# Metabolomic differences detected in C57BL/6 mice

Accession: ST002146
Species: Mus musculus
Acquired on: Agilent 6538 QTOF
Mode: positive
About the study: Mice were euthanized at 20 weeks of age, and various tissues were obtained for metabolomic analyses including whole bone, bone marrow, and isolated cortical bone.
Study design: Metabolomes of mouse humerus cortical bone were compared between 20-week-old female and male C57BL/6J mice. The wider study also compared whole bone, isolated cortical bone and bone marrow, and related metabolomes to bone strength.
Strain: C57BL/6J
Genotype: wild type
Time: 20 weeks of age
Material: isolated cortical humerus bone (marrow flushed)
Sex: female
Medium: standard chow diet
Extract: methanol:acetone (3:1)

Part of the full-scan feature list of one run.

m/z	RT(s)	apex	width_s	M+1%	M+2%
839.551	308	3.2e3	27	-	-
753.549	308	3.2e3	16	-	-
874.489	308	3.0e3	20	-	-
828.502	308	2.8e3	11	58	-
287.932	308	2.7e3	16	-	-
627.979	308	2.5e3	7	-	-
425.748	308	2.5e3	8	-	-
223.966	308	2.4e3	8	-	-
567.990	308	2.3e3	8	-	-
778.565	308	2.1e3	15	-	-
231.974	308	1.8e3	7	-	-
852.481	308	1.8e3	10	-	-
596.036	308	1.8e3	7	-	-
203.924	308	1.6e3	12	-	-
617.357	308	1.6e3	26	-	-
643.367	308	1.5e3	10	-	-
603.489	308	1.4e3	8	-	-
157.166	309	1.0e4	12	-	-
118.120	309	7.8e3	5	-	-
201.928	309	7.3e3	18	-	-
288.068	309	6.7e3	20	-	-
422.103	309	6.0e3	19	27	-
521.331	309	5.9e3	8	39	-
128.140	309	5.1e3	14	-	-
227.063	309	3.9e3	11	-	-
332.034	309	3.8e3	20	-	-
243.090	309	3.8e3	12	-	-
355.043	309	3.6e3	10	-	-
234.103	309	3.5e3	14	-	-
249.047	309	3.3e3	16	-	-
214.222	309	3.0e3	11	-	-
270.060	309	2.8e3	15	-	-
271.026	309	2.7e3	23	-	-
173.199	309	2.6e3	10	-	-
259.063	309	2.6e3	10	-	-
309.134	309	2.5e3	10	-	-
856.500	309	2.5e3	31	-	-
465.342	309	2.3e3	15	-	-
489.228	309	2.2e3	14	-	-
742.932	309	2.1e3	5	-	-
